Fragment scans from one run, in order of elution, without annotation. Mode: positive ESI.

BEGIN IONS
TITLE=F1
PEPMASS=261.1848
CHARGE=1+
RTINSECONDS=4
116.0549 5
149.0151 4
149.0255 22
169.1034 6
201.1324 4
205.1257 16
234.2536 4
261.1848 100
END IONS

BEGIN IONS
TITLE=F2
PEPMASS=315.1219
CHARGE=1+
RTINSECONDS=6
105.0352 18
149.0620 100
150.0656 11
END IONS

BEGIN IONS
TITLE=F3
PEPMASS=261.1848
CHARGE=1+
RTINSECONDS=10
81.9512 3
101.0273 3
127.8770 3
149.0255 20
205.1249 6
261.1847 100
END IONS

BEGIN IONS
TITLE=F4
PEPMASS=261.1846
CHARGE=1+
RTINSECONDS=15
149.0141 19
149.0235 100
150.0279 13
203.1468 14
203.1665 14
205.1246 13
END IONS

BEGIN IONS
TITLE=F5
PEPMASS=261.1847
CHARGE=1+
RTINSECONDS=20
111.0185 4
116.0540 6
149.0248 16
205.1259 5
261.1848 100
END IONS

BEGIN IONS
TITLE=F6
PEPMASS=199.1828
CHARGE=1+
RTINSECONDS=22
81.0710 21
83.0868 38
95.0506 34
95.0869 25
99.0453 10
100.0772 76
107.0866 12
111.1185 37
114.0561 13
135.0818 13
139.0769 10
140.0481 13
141.0563 12
169.0518 44
181.0735 12
181.0885 46
185.0474 10
199.1809 100
END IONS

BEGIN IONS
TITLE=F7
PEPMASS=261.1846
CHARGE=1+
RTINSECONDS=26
81.0708 5
149.0252 37
205.1241 5
237.0571 6
261.1846 100
END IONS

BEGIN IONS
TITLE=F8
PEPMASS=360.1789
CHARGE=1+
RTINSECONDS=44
81.0711 7
101.8921 4
102.0929 100
105.0351 5
123.1185 20
149.0612 5
160.8413 5
163.0779 6
173.1909 4
180.0242 5
212.7812 4
220.0840 6
232.9298 4
239.8982 5
243.8147 5
250.9427 5
260.1155 9
END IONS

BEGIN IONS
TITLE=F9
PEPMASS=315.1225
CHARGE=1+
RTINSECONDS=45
102.0928 2
105.0339 18
149.0597 100
150.0635 11
159.0667 2
176.0932 3
216.1233 18
END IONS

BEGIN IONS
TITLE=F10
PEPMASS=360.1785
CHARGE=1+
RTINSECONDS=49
102.0931 100
123.1190 21
131.9659 4
140.1843 4
149.0612 6
163.0773 14
166.9325 5
203.0572 5
220.0829 4
260.1176 31
261.1189 4
314.3298 5
END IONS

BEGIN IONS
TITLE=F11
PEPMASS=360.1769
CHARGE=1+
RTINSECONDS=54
81.0710 8
84.0824 5
102.0929 100
105.0348 8
111.0502 5
123.1184 33
131.9883 5
149.0610 9
163.0773 11
203.0570 11
220.0838 9
260.1133 85
261.1205 7
338.8592 8
END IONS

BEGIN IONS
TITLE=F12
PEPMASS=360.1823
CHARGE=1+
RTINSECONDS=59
81.0714 5
102.0917 97
105.0347 5
123.1183 21
149.0612 8
163.0779 6
203.0584 20
220.0848 27
260.1125 100
338.8615 4
END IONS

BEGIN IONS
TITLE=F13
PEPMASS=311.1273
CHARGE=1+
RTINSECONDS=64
84.9602 15
102.9718 3
170.0513 3
188.0593 8
198.0436 15
206.0698 3
216.0543 100
217.0578 10
234.0647 22
235.0681 3
311.1271 5
END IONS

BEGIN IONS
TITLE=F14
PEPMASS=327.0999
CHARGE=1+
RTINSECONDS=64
96.0822 5
98.9856 4
170.0261 15
186.0210 10
188.0366 15
204.0347 5
204.9360 5
214.0159 23
214.9205 2
216.0545 15
232.0265 32
232.9279 21
250.9390 14
281.0949 8
299.1051 100
300.1075 18
301.1118 5
316.1137 4
END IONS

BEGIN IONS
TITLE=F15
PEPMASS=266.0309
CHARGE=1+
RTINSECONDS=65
84.9606 2
91.9260 3
96.0819 5
99.0452 4
109.0655 2
109.1022 2
123.0817 4
125.0982 3
136.0733 100
137.0782 8
182.0176 2
209.1190 4
216.8922 2
237.9119 4
240.0369 3
243.0336 4
244.8897 11
245.0372 2
END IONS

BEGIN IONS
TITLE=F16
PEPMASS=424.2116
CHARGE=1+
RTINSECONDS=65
84.9612 7
188.0622 4
198.0467 18
216.0542 100
217.0575 9
234.0648 23
235.0721 2
311.1274 44
312.1311 8
329.1374 5
END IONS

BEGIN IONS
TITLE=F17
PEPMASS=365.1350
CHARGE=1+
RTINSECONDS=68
75.9825 5
79.8978 5
80.0477 5
102.0797 5
184.1724 22
312.0638 6
365.1347 100
END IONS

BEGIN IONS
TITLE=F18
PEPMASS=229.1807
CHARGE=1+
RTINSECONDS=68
84.9610 2
114.0916 100
115.0949 100
116.0986 13
192.9138 3
200.9217 2
END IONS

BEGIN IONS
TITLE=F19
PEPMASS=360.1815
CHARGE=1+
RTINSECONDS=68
84.0049 5
87.9176 5
102.0918 100
123.1186 11
163.0766 8
304.9924 7
356.8713 8
END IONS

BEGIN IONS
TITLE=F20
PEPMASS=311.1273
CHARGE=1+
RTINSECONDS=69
84.9611 14
170.0507 3
188.0620 8
198.0435 12
216.0542 100
217.0576 10
234.0647 19
235.0715 3
311.1270 5
END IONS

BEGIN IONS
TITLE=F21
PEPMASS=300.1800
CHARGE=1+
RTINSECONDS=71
81.0709 5
100.0761 100
101.0802 5
102.0927 7
110.9539 4
123.1188 19
128.8426 4
182.1569 19
224.9412 5
270.1747 21
300.1808 40
END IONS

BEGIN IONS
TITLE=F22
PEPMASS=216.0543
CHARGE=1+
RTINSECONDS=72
84.9611 33
97.1022 6
116.9872 4
125.0978 3
134.9980 3
157.0284 15
176.9352 6
188.0609 9
192.0834 3
192.9511 11
193.9505 14
194.0799 3
194.9436 100
198.0456 10
202.7964 3
206.0719 5
212.9562 6
216.0545 64
END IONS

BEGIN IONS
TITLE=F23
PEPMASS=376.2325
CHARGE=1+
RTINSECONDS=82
81.0713 4
84.0819 4
102.0929 100
123.1182 20
124.1213 4
150.8470 4
158.2019 4
242.7631 4
258.1360 5
276.1465 4
376.2334 71
END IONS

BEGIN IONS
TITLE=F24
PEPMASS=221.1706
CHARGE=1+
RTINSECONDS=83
81.0711 17
83.0868 10
84.9602 35
85.0659 10
90.9780 29
91.0554 17
116.9673 11
119.0507 28
123.1185 24
135.0455 9
140.1454 24
163.0760 12
171.1255 100
178.1225 43
199.9990 9
202.1103 42
205.1244 7
221.1734 21
END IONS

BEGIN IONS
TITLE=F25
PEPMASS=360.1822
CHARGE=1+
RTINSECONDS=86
81.0713 7
84.0820 2
100.0768 3
102.0917 100
103.0959 2
123.1185 23
124.1212 4
128.1088 2
END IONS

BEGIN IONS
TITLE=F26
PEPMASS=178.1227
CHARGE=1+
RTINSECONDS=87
88.0232 2
91.0559 12
92.0593 2
98.9860 2
119.0511 44
120.0545 4
121.0668 2
133.0662 2
147.0463 6
155.9772 3
161.0599 4
172.9551 4
174.9879 3
178.1255 100
END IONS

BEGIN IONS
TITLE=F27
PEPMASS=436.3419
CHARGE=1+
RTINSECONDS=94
107.9146 4
127.9489 4
149.0234 100
150.0280 9
153.9180 4
167.0339 27
220.0582 4
317.6848 4
368.9551 4
432.1288 4
END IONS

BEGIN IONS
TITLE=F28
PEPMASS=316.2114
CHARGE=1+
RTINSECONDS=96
78.8898 7
102.0918 100
105.0350 10
123.1186 41
149.0598 79
150.0546 9
150.0649 49
159.0674 13
160.9779 10
176.0930 13
216.1229 96
END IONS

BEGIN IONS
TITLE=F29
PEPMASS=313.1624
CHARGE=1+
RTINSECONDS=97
105.0339 17
123.0436 7
149.0597 100
181.0862 29
183.0653 8
195.1010 3
216.1259 3
313.1619 14
END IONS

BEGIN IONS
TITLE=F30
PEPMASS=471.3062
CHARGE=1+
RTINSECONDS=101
102.0918 100
103.0957 4
123.1179 6
132.1161 4
170.1194 8
203.8640 4
218.2496 5
302.2000 7
451.5107 5
471.3065 64
END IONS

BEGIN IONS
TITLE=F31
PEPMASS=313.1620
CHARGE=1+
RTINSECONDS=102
95.0478 4
105.0339 16
123.0433 17
138.0667 8
149.0597 100
181.0834 55
182.0898 7
183.0627 23
195.1022 8
216.1257 3
255.1225 2
313.1613 54
END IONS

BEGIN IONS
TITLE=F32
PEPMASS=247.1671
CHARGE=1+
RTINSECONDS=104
84.9602 15
95.0868 2
102.9715 2
124.0870 100
125.0918 8
165.1154 4
192.9129 3
224.9304 2
231.0211 15
237.9105 3
247.1701 2
END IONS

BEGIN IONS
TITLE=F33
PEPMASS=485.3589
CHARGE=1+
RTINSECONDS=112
84.0820 6
86.9506 4
102.0929 100
120.1337 4
123.1182 6
155.1713 4
184.1719 20
248.1211 4
302.2004 8
424.8246 4
485.3597 88
END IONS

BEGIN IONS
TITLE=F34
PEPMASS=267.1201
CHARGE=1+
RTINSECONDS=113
89.0611 10
95.0867 8
99.0455 11
121.1031 7
133.0872 9
136.0633 11
149.0980 7
179.1058 8
203.1073 9
209.0784 100
209.1202 7
210.8958 8
211.0965 8
216.8934 9
220.9088 9
244.8878 20
249.1128 7
249.1514 10
END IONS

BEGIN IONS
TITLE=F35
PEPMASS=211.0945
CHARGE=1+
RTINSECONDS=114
84.0814 5
99.0444 2
105.0339 9
109.0651 3
123.0418 19
130.1228 100
149.0598 17
150.0631 2
211.0943 7
END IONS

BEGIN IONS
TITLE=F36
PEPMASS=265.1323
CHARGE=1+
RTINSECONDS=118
81.0709 6
84.9609 5
85.0656 3
105.0703 28
109.0660 4
109.1021 3
141.0463 21
159.0571 38
192.0812 5
209.0812 12
209.1199 3
220.0734 100
220.9095 16
221.0584 3
221.0800 15
222.0743 21
223.1452 4
237.9109 4
END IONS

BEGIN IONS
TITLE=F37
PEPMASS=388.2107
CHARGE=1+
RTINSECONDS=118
84.0818 4
89.0562 5
89.0612 27
90.0924 4
118.9389 4
123.1184 20
130.1229 100
133.0877 23
145.8565 4
257.0013 4
328.9383 4
END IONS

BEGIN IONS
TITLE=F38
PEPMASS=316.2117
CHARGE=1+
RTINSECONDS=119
79.0554 3
81.0710 4
84.0820 5
102.0503 4
102.0565 19
102.0917 100
103.0959 4
105.0350 5
107.8451 3
122.0974 4
123.1185 23
126.0930 5
149.0617 30
150.0631 30
166.1243 4
184.1350 4
232.9325 4
247.2686 4
END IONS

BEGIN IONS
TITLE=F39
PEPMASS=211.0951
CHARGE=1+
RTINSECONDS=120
93.0707 4
95.0870 6
99.0455 7
99.9883 6
105.0350 31
105.0707 4
107.0871 8
109.0663 12
117.9986 5
123.0432 6
130.1227 100
137.0613 3
149.0597 60
150.0650 6
153.0930 10
193.1247 3
200.9219 7
211.0945 13
END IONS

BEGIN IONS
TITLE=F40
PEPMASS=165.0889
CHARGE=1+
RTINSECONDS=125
84.9602 100
102.9707 20
107.0507 3
107.0871 2
118.9632 4
120.9810 9
123.0807 4
124.0870 6
125.9866 3
140.9840 2
141.9786 12
142.9686 5
142.9796 2
143.9986 7
148.0867 3
165.0892 12
END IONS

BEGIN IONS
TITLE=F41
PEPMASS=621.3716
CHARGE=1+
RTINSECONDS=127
84.0821 21
166.1611 6
184.1696 100
185.1731 12
298.2015 15
299.2065 3
467.3583 7
621.3716 30
END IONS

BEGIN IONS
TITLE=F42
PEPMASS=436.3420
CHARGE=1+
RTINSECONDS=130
84.0820 9
129.8243 8
139.1540 6
149.0234 100
150.0291 6
166.1604 12
167.0354 21
172.1262 7
306.1703 12
END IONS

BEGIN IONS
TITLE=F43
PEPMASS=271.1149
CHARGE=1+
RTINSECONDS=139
84.9611 29
92.0506 11
108.0460 25
123.0434 26
123.1180 10
137.0593 11
156.0114 100
174.9021 12
181.0857 27
192.9137 32
197.0784 85
210.9242 25
220.9083 11
225.1126 11
227.1774 9
238.9188 9
248.9044 25
266.9151 10
END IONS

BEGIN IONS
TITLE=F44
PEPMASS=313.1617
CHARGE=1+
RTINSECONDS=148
105.0338 18
123.0433 10
133.0649 53
138.0667 3
149.0597 100
181.0862 32
182.0897 3
183.0628 12
195.1018 7
230.1421 2
255.1207 11
266.9129 2
271.1697 2
313.1614 67
END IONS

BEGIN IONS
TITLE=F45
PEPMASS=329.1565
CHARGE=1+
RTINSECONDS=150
95.0477 8
98.9853 12
100.0772 29
102.0923 17
123.0421 59
123.1180 7
124.0883 20
137.0593 25
138.0662 9
165.1155 20
181.0838 56
183.0654 34
197.0788 84
207.1263 19
230.1414 9
255.1237 20
316.1746 7
329.1558 100
END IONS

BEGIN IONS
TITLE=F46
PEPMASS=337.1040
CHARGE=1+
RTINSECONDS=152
97.0661 21
101.0610 22
123.0812 24
149.0731 100
176.1911 20
202.1099 28
209.0815 21
221.0892 87
314.8791 22
315.8870 24
END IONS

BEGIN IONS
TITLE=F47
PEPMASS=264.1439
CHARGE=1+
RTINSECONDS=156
83.0504 21
84.9609 21
121.1027 15
123.1181 22
182.2338 17
191.0696 29
207.0844 20
207.1027 100
223.1348 24
224.1283 30
END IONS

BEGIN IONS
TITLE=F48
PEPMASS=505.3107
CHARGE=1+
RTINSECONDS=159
81.0711 3
89.0611 10
102.0917 100
103.0959 5
122.9738 2
123.1184 11
128.1081 3
133.0870 8
169.7993 3
184.1709 5
503.2891 2
505.3122 47
END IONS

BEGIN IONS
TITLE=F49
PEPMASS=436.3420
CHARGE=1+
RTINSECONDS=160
140.0691 8
142.1623 4
149.0235 100
150.0277 14
156.8009 4
167.0359 22
180.0850 4
END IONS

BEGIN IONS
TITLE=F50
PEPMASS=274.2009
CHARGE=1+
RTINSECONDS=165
76.9720 5
84.9608 12
99.9886 28
106.9873 5
117.9986 19
123.1184 7
137.0975 6
188.9700 10
204.9357 6
211.9875 23
229.0171 10
229.9989 23
232.9310 32
249.1572 100
250.9430 28
END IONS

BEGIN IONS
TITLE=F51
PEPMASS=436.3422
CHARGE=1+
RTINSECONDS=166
89.0610 10
149.0234 100
150.0281 6
155.9961 4
167.0356 15
189.9940 4
229.9753 5
303.8223 4
END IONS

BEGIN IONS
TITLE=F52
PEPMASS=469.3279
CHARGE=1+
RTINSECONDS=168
85.0660 2
106.0158 2
123.1186 28
124.1217 3
168.1409 14
202.1094 9
237.2436 2
369.2389 46
370.2480 13
431.1667 3
469.3275 100
END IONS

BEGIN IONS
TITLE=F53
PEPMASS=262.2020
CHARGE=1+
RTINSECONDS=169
81.0709 18
85.0660 8
99.0819 22
101.0611 7
102.0868 7
102.0918 39
104.1059 5
119.8930 5
123.1184 24
124.1131 11
157.0189 20
175.0278 100
193.0387 55
193.1413 22
198.0471 23
202.1091 6
229.1261 5
245.0728 9
END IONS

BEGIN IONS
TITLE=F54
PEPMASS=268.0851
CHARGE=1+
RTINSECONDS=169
99.0454 2
105.0346 2
123.0814 3
138.0913 57
156.1031 2
171.0350 6
189.0464 7
209.0505 5
209.1184 3
227.0380 2
227.0588 46
228.0660 6
245.0472 4
245.0695 100
246.0726 12
251.1308 2
263.0801 50
264.0865 3
END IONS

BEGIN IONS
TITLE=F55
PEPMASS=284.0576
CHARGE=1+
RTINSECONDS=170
81.0710 7
89.0611 8
99.0452 4
123.0816 4
123.1185 11
143.0958 4
187.0076 5
197.0810 4
202.1098 8
225.0227 4
227.0603 4
239.1520 4
243.0354 12
245.0735 13
253.0886 4
261.0417 100
262.0444 18
263.0834 4
END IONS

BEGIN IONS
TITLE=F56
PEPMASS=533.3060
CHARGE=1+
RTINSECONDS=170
84.0820 4
87.0454 3
102.0917 100
103.0958 3
120.9740 2
123.1183 11
139.0869 3
184.1722 4
533.3065 46
END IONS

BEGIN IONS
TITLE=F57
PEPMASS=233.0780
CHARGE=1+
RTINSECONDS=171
81.0711 6
84.9611 30
88.0225 6
99.0818 29
99.9875 51
101.0610 5
109.1021 5
117.9977 45
136.0092 14
176.9398 8
188.9699 14
189.0452 7
206.9783 32
210.9535 10
211.9858 8
217.1096 5
229.9972 8
233.0776 100
END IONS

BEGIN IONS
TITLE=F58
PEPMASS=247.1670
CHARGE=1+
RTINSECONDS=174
124.0871 100
125.0908 7
148.0884 3
165.1159 3
178.1204 8
179.1260 3
205.1311 46
206.1346 19
END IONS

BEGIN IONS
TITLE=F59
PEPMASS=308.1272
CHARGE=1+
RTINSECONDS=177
84.0822 9
84.9612 20
117.0924 4
123.1181 3
138.1280 26
156.1399 3
240.0915 18
245.0724 4
251.1270 3
258.1012 100
259.1040 17
263.0844 3
267.1013 54
268.1081 7
276.1121 32
277.1201 3
285.1123 75
286.1202 11
END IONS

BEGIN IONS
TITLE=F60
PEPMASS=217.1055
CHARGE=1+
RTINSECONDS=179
105.0349 6
107.0866 7
109.1021 6
111.0455 17
123.0815 6
125.0971 6
154.9429 5
155.0702 31
155.1086 15
172.9535 24
173.0811 30
181.1236 10
184.9585 5
194.9423 42
199.0482 6
200.0505 14
212.9518 25
217.1085 100
END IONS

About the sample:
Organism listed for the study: Bike
Mass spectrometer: Q Exactive
Preparation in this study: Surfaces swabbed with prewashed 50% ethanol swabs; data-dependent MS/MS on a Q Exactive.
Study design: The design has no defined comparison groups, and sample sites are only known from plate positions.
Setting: bike and helmet surfaces
Extract: 50% ethanol swab
Material: swab of bike, helmet or lock surface
Data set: Wide MS Course Human Habitat Group 1
MassIVE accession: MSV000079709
